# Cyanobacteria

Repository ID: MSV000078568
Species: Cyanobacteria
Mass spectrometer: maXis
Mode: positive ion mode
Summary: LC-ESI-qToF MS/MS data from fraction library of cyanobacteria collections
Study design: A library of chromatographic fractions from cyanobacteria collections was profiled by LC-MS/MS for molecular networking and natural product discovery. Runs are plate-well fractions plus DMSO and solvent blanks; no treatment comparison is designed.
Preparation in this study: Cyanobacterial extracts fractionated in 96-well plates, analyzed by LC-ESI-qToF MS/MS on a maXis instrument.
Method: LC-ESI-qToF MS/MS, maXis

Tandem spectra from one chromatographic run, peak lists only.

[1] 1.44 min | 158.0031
#mz	relative abundance
64.8990	8
88.9534	8
97.9941	39
106.9981	53
107.9954	13
116.0033	100
116.9742	9
117.0072	9
134.9795	12
136.9997	30
141.9561	8
146.0050	31
147.0047	11
156.0457	8

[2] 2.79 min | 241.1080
#mz	relative abundance
127.0323	20
130.0674	15
147.9584	16
159.0865	22
162.9706	56
164.1030	15
166.0670	18
174.0607	18
176.9929	15
180.9833	50
184.0632	16
205.1258	19
219.0505	17
239.0859	100

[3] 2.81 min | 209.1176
#mz	relative abundance
102.9682	7
111.0835	9
115.9714	8
125.9846	7
130.1205	10
134.1069	7
137.0990	9
150.0990	9
151.0720	7
165.0890	9
186.9719	7
191.1043	14
207.1719	9
209.1138	100

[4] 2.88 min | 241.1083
#mz	relative abundance
107.0924	3
133.1016	3
162.9748	8
170.1213	3
173.0565	4
179.1069	3
180.9800	4
193.0238	3
197.0788	7
212.0909	3
221.0355	3
239.0864	9
239.1202	4
241.1044	100

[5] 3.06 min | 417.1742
#mz	relative abundance
211.0053	10
219.0981	100
220.1008	19
224.1385	9
281.0594	8
285.2693	11
299.0670	9
311.1060	9
313.1482	10
329.1099	11
334.1166	10
385.1416	34
401.2461	9
417.1765	12

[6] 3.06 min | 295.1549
#mz	relative abundance
139.0096	10
149.0984	10
160.1497	9
176.0990	9
203.1012	12
216.0922	10
217.0060	11
218.0265	13
219.0977	100
227.0531	12
247.8859	9
280.1325	9
293.2170	10
295.1534	20

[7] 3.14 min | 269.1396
#mz	relative abundance
95.0869	13
133.0810	11
143.1013	11
148.0069	13
149.1253	11
163.1091	11
168.0298	12
174.9863	11
221.1229	12
221.1519	13
232.1803	13
251.0412	12
265.0899	11
267.1185	100

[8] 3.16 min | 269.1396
#mz	relative abundance
107.0286	12
121.0827	12
144.0218	13
154.0505	14
160.1194	12
187.0371	22
201.0923	12
209.0775	16
213.1066	13
215.0869	12
230.1798	12
265.1490	13
267.1189	100
267.1526	35

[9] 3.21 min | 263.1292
#mz	relative abundance
98.9805	31
129.0661	25
141.0730	26
159.1238	31
165.0965	25
170.1148	27
175.0759	27
203.0645	27
205.1488	26
217.9954	26
227.1380	24
261.0773	26
261.1107	100
261.1473	60

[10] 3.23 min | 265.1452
#mz	relative abundance
79.9413	12
134.9772	13
147.0736	22
147.1156	18
151.0367	16
160.9440	19
165.1320	14
169.1020	12
209.0869	16
218.0979	13
221.9447	18
233.0725	14
263.1242	100
263.1599	13

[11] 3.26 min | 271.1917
#mz	relative abundance
128.9597	62
135.1159	45
135.9292	44
137.0180	80
163.0719	44
168.0864	52
186.1264	44
188.8735	47
193.0928	61
197.0708	52
203.0415	58
211.1382	49
255.9027	48
269.1357	100

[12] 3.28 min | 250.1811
#mz	relative abundance
104.9590	21
123.1170	16
135.0799	30
165.0170	18
173.0957	19
182.0435	18
187.1570	18
190.1010	16
191.0984	20
203.0387	17
227.1071	21
232.0982	18
240.1198	24
248.1009	100

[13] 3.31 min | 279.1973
#mz	relative abundance
114.9854	4
140.9830	4
141.0870	5
181.1450	4
191.0765	4
203.1022	100
204.1037	7
217.0734	4
218.1010	4
219.0779	5
235.1007	5
245.1453	5
248.1899	5
263.0650	4

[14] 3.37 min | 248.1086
#mz	relative abundance
75.0397	70
131.0886	70
140.9878	100
145.1059	73
146.1050	65
158.1561	85
169.0944	73
172.1648	71
186.9285	91
202.9283	77
203.1637	68
208.9490	67
211.0661	68
213.1270	74

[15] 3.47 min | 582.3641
#mz	relative abundance
100.1108	98
117.0714	24
120.0796	30
143.0847	15
160.1319	35
273.1584	15
276.1571	24
288.9352	14
395.2284	56
423.2273	100
424.2337	39
501.9297	14
550.3242	88
551.3303	16

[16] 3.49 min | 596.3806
#mz	relative abundance
114.1271	100
115.1286	23
160.1317	44
163.1155	25
217.1412	27
265.1390	24
271.1256	40
367.1431	25
375.1569	29
406.6631	23
437.2387	41
439.2392	25
564.3427	36
566.3361	24

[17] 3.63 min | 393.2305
#mz	relative abundance
193.0765	28
193.1180	25
201.1348	24
217.0808	31
284.7119	23
306.1791	78
309.2057	23
317.1358	33
323.0414	24
347.1846	44
348.1862	28
390.3026	23
391.2059	100
391.2414	44

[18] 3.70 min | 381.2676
#mz	relative abundance
169.1101	11
196.1725	11
213.0981	10
278.0414	12
292.2230	10
303.1599	16
313.1627	10
324.2016	11
333.7715	14
347.9696	12
363.4417	11
379.1833	17
379.2413	32
381.2625	100

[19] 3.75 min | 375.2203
#mz	relative abundance
105.0687	84
132.0772	75
161.0148	80
163.0721	72
185.0502	100
209.1160	72
212.1287	80
235.0917	72
236.9416	72
249.2384	85
291.1512	74
315.9476	93
373.1635	79
373.1982	98

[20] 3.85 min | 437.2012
#mz	relative abundance
171.0438	83
196.1780	78
217.1557	72
221.0623	80
223.0880	100
227.0683	74
231.0112	74
291.1929	72
327.2043	80
332.9683	86
365.0864	69
367.7953	83
379.0177	88
393.1743	75

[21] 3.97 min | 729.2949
#mz	relative abundance
437.1921	100
438.1985	35
439.1985	12

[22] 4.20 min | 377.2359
#mz	relative abundance
159.0835	11
219.0680	10
232.1256	9
235.0916	10
242.0390	11
249.1472	20
255.0852	9
277.1855	9
297.1529	9
307.1510	14
308.1543	11
339.0424	15
351.0725	9
375.2121	100

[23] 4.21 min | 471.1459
#mz	relative abundance
177.0570	13
195.0682	19
219.0688	76
220.0697	15
237.0796	100
238.0760	18
255.0437	79
255.0898	20
256.0503	13
257.0410	22
273.0537	69
275.0543	29
291.0641	43
469.2578	12

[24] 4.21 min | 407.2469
#mz	relative abundance
120.0512	37
205.0973	38
219.1339	44
237.0767	36
297.1357	41
343.2261	53
359.2141	63
361.1943	59
361.2348	100
362.1978	48
362.2369	67
405.1895	41
405.2155	56
405.2563	55

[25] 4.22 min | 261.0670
#mz	relative abundance
109.0974	25
119.0847	23
121.0995	97
122.1027	24
135.0811	37
136.1216	21
137.0592	22
163.1101	100
181.1194	35
182.1222	32
205.0830	37
217.1054	23
223.1589	26
259.2020	21

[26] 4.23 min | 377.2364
#mz	relative abundance
115.8791	12
135.1112	12
175.1519	11
181.1421	12
200.1223	13
213.1208	11
219.0777	11
245.0827	11
255.0849	12
261.1378	11
288.1672	12
331.1360	11
351.0795	11
375.2117	100

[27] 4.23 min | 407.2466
#mz	relative abundance
140.0697	13
149.1056	12
152.9407	13
177.0880	15
255.0594	13
261.1571	18
291.1583	14
300.1449	13
331.2193	13
359.2186	18
361.2346	100
362.2339	30
371.1228	13
405.1825	23

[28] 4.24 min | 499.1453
#mz	relative abundance
118.1050	7
121.0984	7
146.1058	7
163.1099	8
181.0779	6
181.1219	15
203.0884	6
221.1068	6
261.0607	100
262.0648	17
263.0574	31
264.0599	8
421.1904	7
496.2920	14

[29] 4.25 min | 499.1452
#mz	relative abundance
121.0980	4
122.1055	4
163.1102	7
181.1250	5
222.0990	4
261.0615	100
262.0646	11
263.0580	34
264.0629	4
496.2846	7

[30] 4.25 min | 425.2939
#mz	relative abundance
154.9783	18
181.1183	18
195.0643	18
211.0932	100
211.1325	17
212.1083	38
237.1783	48
238.0825	17
255.0407	21
257.0886	19
279.0975	18
319.1537	16
346.2486	17
391.1796	19

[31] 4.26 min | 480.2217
#mz	relative abundance
250.1757	6
261.0616	100
262.0648	23
263.0580	62
264.0612	10

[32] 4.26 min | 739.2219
#mz	relative abundance
181.0459	7
250.1819	7
257.1333	7
261.0618	100
262.0685	22
263.0571	26
327.0169	7
339.1927	8
367.1998	8
499.1353	25
500.1310	11
501.1407	11
736.7057	7
737.2080	30

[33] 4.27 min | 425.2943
#mz	relative abundance
101.0626	10
153.0124	11
211.0917	100
217.0443	10
218.0806	9
237.1830	25
239.0911	11
243.1273	9
255.0569	14
255.7821	10
263.1701	10
279.1609	15
298.1043	10
339.2151	19

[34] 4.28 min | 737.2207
#mz	relative abundance
111.9390	9
259.0745	7
261.0604	100
262.0648	9
263.0592	32
264.0638	9
264.0864	9
288.8271	9
296.9851	7
307.1488	9
308.1113	7
499.1409	21
501.1317	25
735.1918	9

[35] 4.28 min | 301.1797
#mz	relative abundance
121.1047	67
132.0315	71
193.0350	75
202.0929	65
213.0284	65
228.0922	71
236.0846	62
241.0586	59
248.1651	59
257.0538	61
261.0607	100
262.0817	59
267.1941	67
299.1848	65

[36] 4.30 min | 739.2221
#mz	relative abundance
237.0788	6
261.0604	100
262.0626	17
263.0580	26
270.0022	6
310.9892	6
426.0532	6
499.1324	38
501.1306	23
502.1477	14
505.2433	6
521.1817	6
735.0909	6
737.2076	25

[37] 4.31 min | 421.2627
#mz	relative abundance
121.1023	42
149.0255	50
204.0666	37
210.1070	48
211.0977	54
219.1132	37
227.9206	37
237.1895	38
297.0292	38
361.2379	100
363.1945	39
371.1307	41
419.1913	40
419.2389	76

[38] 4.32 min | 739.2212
#mz	relative abundance
176.7891	4
186.8414	5
261.0619	100
261.1569	4
262.0667	13
262.1105	4
263.0583	38
264.0626	16
302.0898	5
499.1364	21
501.1334	19
502.1389	6
503.1297	11
737.2097	25

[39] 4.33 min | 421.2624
#mz	relative abundance
196.1389	65
203.1069	62
204.9520	68
205.1201	64
216.0835	71
232.1135	67
287.1550	88
359.2192	64
363.2517	70
372.4589	64
373.2083	83
388.2682	68
389.2610	78
419.1952	100

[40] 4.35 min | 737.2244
#mz	relative abundance
170.1546	7
241.0491	6
255.0948	6
261.0617	100
262.0644	21
263.0581	20
280.0806	6
319.2639	6
375.2180	6
499.1336	25
500.1355	7
501.1271	15
523.2053	7
735.3865	7

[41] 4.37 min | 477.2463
#mz	relative abundance
261.0611	100
262.0644	18
263.0571	37
264.0609	7
474.2783	5

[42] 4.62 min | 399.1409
#mz	relative abundance
279.0906	13
280.0966	15
296.1287	10
308.0925	15
309.0976	7
323.1160	7
335.0813	9
339.1132	9
340.1183	30
341.1199	7
355.1418	13
367.1069	100
368.1092	23
369.1155	7

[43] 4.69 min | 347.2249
#mz	relative abundance
154.9982	39
163.1131	73
211.1153	41
213.0341	50
216.1099	45
219.0708	64
219.1017	38
237.0765	52
273.0483	51
278.1443	39
303.9609	38
312.0927	38
312.2404	44
345.2055	100

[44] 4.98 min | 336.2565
#mz	relative abundance
100.8925	71
147.1148	59
149.0937	56
177.0592	60
239.1772	55
242.9286	55
253.0613	80
260.9293	61
261.0639	53
271.9355	56
273.0522	100
291.2044	56
320.2250	53
334.2007	53

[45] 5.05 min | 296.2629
#mz	relative abundance
121.1005	31
123.0774	32
147.8665	32
164.1184	52
170.1132	72
179.1765	38
197.1872	63
247.0939	38
255.0473	62
257.0462	33
260.2097	38
273.0605	69
278.2471	100
291.0627	45

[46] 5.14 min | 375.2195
#mz	relative abundance
151.0002	35
172.0865	29
247.1439	34
255.1426	66
261.0193	27
287.2225	32
289.1745	100
290.1816	54
301.0634	30
301.1255	31
318.0454	28
360.2687	28
360.8281	33
373.1996	45

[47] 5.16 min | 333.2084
#mz	relative abundance
95.0850	9
167.9886	8
205.1190	24
206.1227	9
207.0987	54
245.1568	8
246.1569	100
246.2186	8
247.1598	37
257.0377	8
278.1459	14
279.1309	8
287.1582	28
288.1647	10

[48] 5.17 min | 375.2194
#mz	relative abundance
167.0818	61
221.0208	58
255.0824	54
262.8329	56
275.2044	57
287.1754	56
288.1138	52
314.6577	63
319.0294	72
333.1099	56
334.4080	66
368.7234	54
373.1508	68
373.2096	100

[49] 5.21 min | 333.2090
#mz	relative abundance
124.0707	12
206.1299	15
207.0969	58
208.1028	20
221.1153	12
237.1192	13
246.1562	100
247.1591	15
257.1460	13
278.1727	13
287.1610	83
288.1637	17
315.1965	15
315.2261	13

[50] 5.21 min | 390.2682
#mz	relative abundance
80.0695	8
134.0929	13
135.0776	14
152.1054	97
153.1068	19
180.1003	100
181.1031	11
247.0999	9
255.0820	8
262.0685	8
287.0537	9
340.2308	9
358.2332	57
359.2391	31

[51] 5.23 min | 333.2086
#mz	relative abundance
150.0678	11
195.1164	13
206.1298	11
207.0976	100
246.1593	17
247.1260	26
257.1451	10
259.1718	15
275.1988	10
287.1589	75
288.1607	13
315.1939	12
316.2003	12
318.2440	14

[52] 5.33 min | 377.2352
#mz	relative abundance
147.0451	5
243.3046	4
254.1458	6
255.0732	5
285.8351	5
291.1323	5
295.1260	5
297.0988	5
302.0836	5
303.0722	6
322.1483	4
345.1320	6
359.2200	6
375.2122	100

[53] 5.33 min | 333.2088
#mz	relative abundance
171.1222	15
183.0874	17
197.1581	17
205.1304	17
206.1327	21
207.0988	56
207.1294	15
219.0678	16
246.1607	16
247.1332	100
248.1387	16
287.1811	23
299.9082	17
323.2065	19

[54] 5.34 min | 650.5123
#mz	relative abundance
126.9743	4
203.1074	4
222.1263	4
249.1479	4
303.1465	5
319.2173	7
335.2174	30
336.2494	100
337.2352	55
338.2363	10
339.2403	9
412.8519	6
453.8207	4
634.2582	5

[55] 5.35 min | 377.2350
#mz	relative abundance
107.0494	13
151.1472	13
247.0598	12
252.1128	13
253.1434	25
291.1084	13
301.0777	13
303.0620	13
316.1286	12
343.1306	15
349.1739	15
359.9332	13
375.2129	100
375.3941	15

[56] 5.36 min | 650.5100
#mz	relative abundance
106.8682	5
319.2290	5
334.2156	5
335.2162	29
336.2510	100
337.2367	30
338.2442	17
386.2518	6
443.2196	5
505.1239	5
560.2758	5
585.0703	5
586.9445	5
586.9831	6

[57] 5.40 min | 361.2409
#mz	relative abundance
359.2195	100

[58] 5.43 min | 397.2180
#mz	relative abundance
133.0627	6
188.0378	6
257.0379	8
261.0641	7
277.1528	7
303.2293	8
321.0699	7
343.1341	7
350.2046	7
358.7294	7
361.2330	100
362.2348	34
363.2462	8
375.1282	8

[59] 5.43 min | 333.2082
#mz	relative abundance
173.0934	79
180.1742	66
199.0852	65
207.1026	65
246.1620	66
247.1598	75
250.9415	62
254.1392	65
261.0775	85
265.1064	69
273.0528	71
287.1591	62
311.0846	63
333.2058	100

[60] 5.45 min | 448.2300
#mz	relative abundance
127.1266	12
147.9852	11
162.0901	9
183.0818	12
221.0313	58
225.0753	10
228.1073	9
244.9119	10
248.1620	9
250.1772	100
251.1816	24
275.0956	10
311.2214	9
395.2411	14

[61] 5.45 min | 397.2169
#mz	relative abundance
183.0333	5
194.1178	5
201.1518	9
253.1469	5
261.0594	5
263.1021	5
305.0654	4
308.0947	4
330.1162	5
361.2327	100
362.2384	32
363.2403	6
365.0446	5
397.2125	13

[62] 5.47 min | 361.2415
#mz	relative abundance
359.2186	100

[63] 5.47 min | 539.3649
#mz	relative abundance
142.8992	8
155.0629	20
174.9655	7
193.0817	15
211.0916	16
244.0407	8
323.1562	8
325.1593	100
326.1653	34
327.1695	13
380.8492	8
423.2141	7
499.9748	8
532.2323	8

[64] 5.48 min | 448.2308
#mz	relative abundance
199.0685	9
221.0329	65
223.0276	32
237.0828	9
245.9379	8
250.1757	100
251.1800	18
252.1727	8
289.1217	9
296.2518	9
340.6905	8
341.1278	8
412.2435	8
432.1147	8

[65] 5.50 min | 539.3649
#mz	relative abundance
155.0629	11
193.0871	7
211.0911	7
302.6783	6
306.1195	5
322.1548	5
325.1607	100
326.1655	24
410.8355	5
418.1250	6
442.1426	6
461.7489	5
480.4970	6
500.1789	5

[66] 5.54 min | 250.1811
#mz	relative abundance
156.0432	61
163.0759	41
175.0259	45
184.0830	44
194.1233	41
198.0658	39
198.1077	100
203.1184	41
207.1119	78
208.0553	44
208.1002	97
221.1363	60
229.0641	73
236.0581	56

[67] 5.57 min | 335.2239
#mz	relative abundance
135.0791	58
137.0595	55
199.1337	66
207.0996	100
209.1102	56
217.0765	46
218.1628	48
245.1953	49
289.1857	54
292.2603	49
301.0910	51
319.2329	56
333.1389	61
333.2188	51

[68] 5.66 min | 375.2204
#mz	relative abundance
159.0687	69
162.0825	69
177.0991	77
251.0834	74
256.0879	71
268.1124	100
274.1985	79
276.7156	77
288.1714	82
303.0769	71
341.0321	69
351.2072	76
355.1496	76
356.1368	76

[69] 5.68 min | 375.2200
#mz	relative abundance
183.0360	89
190.0382	67
213.0458	73
251.0707	63
277.1229	77
281.1298	69
287.0069	66
306.1928	63
307.1758	69
314.0509	64
337.0631	63
371.2886	73
372.2542	100
373.1960	94

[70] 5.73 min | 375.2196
#mz	relative abundance
95.0714	6
118.0772	7
125.0638	6
159.1177	7
163.0747	7
169.9497	6
236.9233	8
239.1619	6
260.9326	8
312.9267	7
351.9161	7
373.1649	6
373.2456	7
375.2142	100

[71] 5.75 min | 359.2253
#mz	relative abundance
157.1017	21
181.1292	21
187.1328	18
191.0678	100
197.1354	18
205.0776	18
281.2117	22
291.1149	21
303.2276	27
310.0744	19
311.1656	25
328.2617	19
339.1940	21
357.2036	71

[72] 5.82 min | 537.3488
#mz	relative abundance
120.0294	11
121.1047	10
153.0518	18
234.2045	12
262.1460	11
269.8095	11
271.1319	10
303.9018	10
323.1443	100
324.1526	13
325.1606	17
397.1980	10
458.9348	10
533.2515	10

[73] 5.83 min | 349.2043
#mz	relative abundance
175.1233	56
214.9090	56
235.1405	100
240.0429	79
282.9078	66
347.2185	71

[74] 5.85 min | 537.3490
#mz	relative abundance
107.0863	11
153.0477	34
179.1203	10
185.0935	10
211.0935	9
222.1525	10
251.1178	10
323.1446	100
324.1464	33
325.1617	17
395.8703	9
407.3051	10
503.8400	9
535.3235	10

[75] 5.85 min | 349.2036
#mz	relative abundance
235.1313	85
250.1158	73
262.9554	61
269.0646	59
278.9945	100
303.2290	61
320.0754	66
347.1827	75
347.2132	63

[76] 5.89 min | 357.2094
#mz	relative abundance
78.9905	60
151.0376	100
155.1106	53
220.9369	60
253.1346	60
275.1971	63
277.2094	75
279.1896	99
281.1435	57
311.1676	60
313.1725	54
355.1162	70
355.1894	59
355.2740	61

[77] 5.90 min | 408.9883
#mz	relative abundance
132.0912	9
136.0851	9
147.0812	12
162.0882	26
163.0842	18
165.0839	8
183.0443	11
193.9129	9
198.0636	24
231.8927	8
233.1005	10
351.9465	9
372.2528	100
373.2553	41

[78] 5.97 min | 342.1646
#mz	relative abundance
108.0897	73
128.0597	70
146.0739	64
149.0960	66
154.0557	70
155.0108	85
155.1074	66
183.1088	69
189.1264	64
245.1519	100
247.1692	73
247.9646	66
262.0657	69
298.3279	67

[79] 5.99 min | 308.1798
#mz	relative abundance
132.0865	71
176.1496	66
182.0815	66
190.0603	80
249.0126	86
265.0611	68
276.1267	71
278.1744	100

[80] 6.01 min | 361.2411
#mz	relative abundance
359.2164	100

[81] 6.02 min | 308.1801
#mz	relative abundance
147.0569	74
154.9760	87
155.0354	92
186.1240	77
207.1377	89
210.0871	100
265.0284	81
267.2754	74
283.0887	79
305.1732	89
306.1786	79

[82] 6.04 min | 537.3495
#mz	relative abundance
153.0513	11
193.0813	6
237.1808	5
323.1441	100
324.1469	17

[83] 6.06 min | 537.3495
#mz	relative abundance
153.0501	12
193.0811	8
323.1438	100
324.1471	16

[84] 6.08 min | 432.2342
#mz	relative abundance
73.0548	83
105.0652	85
147.0473	87
147.0837	81
165.0914	75
191.1456	100
235.0614	74
272.0900	98
296.3578	83
315.2301	81
317.2086	87
361.2341	94
363.2354	75
429.1243	85

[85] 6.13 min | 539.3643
#mz	relative abundance
126.0941	9
153.0477	15
199.0570	43
204.1008	9
226.9602	8
251.1293	13
323.1420	27
324.1456	19
325.1642	46
344.0411	8
444.8459	8
468.1302	8
498.5107	12
537.3372	100

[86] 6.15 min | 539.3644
#mz	relative abundance
89.1018	6
153.0520	7
199.0574	62
200.0590	19
295.1190	7
323.1432	12
324.1515	10
325.1623	100
326.1608	21
327.1759	9
358.1606	8
498.4984	9
529.4260	6
537.3398	47

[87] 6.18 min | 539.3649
#mz	relative abundance
153.0545	5
181.0464	7
199.0556	65
200.0580	12
251.1240	9
263.1594	6
306.9076	6
323.1467	18
324.1520	6
325.1612	100
326.1650	25
327.1674	6
361.2372	5
537.3372	78

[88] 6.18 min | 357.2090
#mz	relative abundance
151.1081	63
167.0589	68
220.9361	67
237.0738	64
252.1318	70
261.1324	70
268.1552	62
269.7087	74
275.1455	70
288.9167	62
309.1840	74
317.1847	72
320.8671	71
355.1549	100

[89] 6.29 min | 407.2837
#mz	relative abundance
180.1183	80
193.0830	88
194.0904	59
200.0584	60
245.1165	79
301.0571	65
311.7348	61
313.1315	63
331.0867	60
337.0258	63
345.2281	57
372.2543	75
392.2600	59
405.2638	100

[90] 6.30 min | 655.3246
#mz	relative abundance
158.9660	14
314.1713	18
356.8400	15
464.2167	22
482.2360	14
536.2648	15
554.9277	15
594.1854	19
595.2868	100
596.2932	19
597.2974	27
605.3230	14
614.1842	15
652.3799	14

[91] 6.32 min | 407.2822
#mz	relative abundance
181.0406	7
193.0819	9
241.1450	14
245.1236	8
261.0629	7
279.0943	10
312.9124	7
350.1335	7
372.2537	16
375.2490	7
378.2186	7
405.2042	12
405.2568	18
407.2764	100
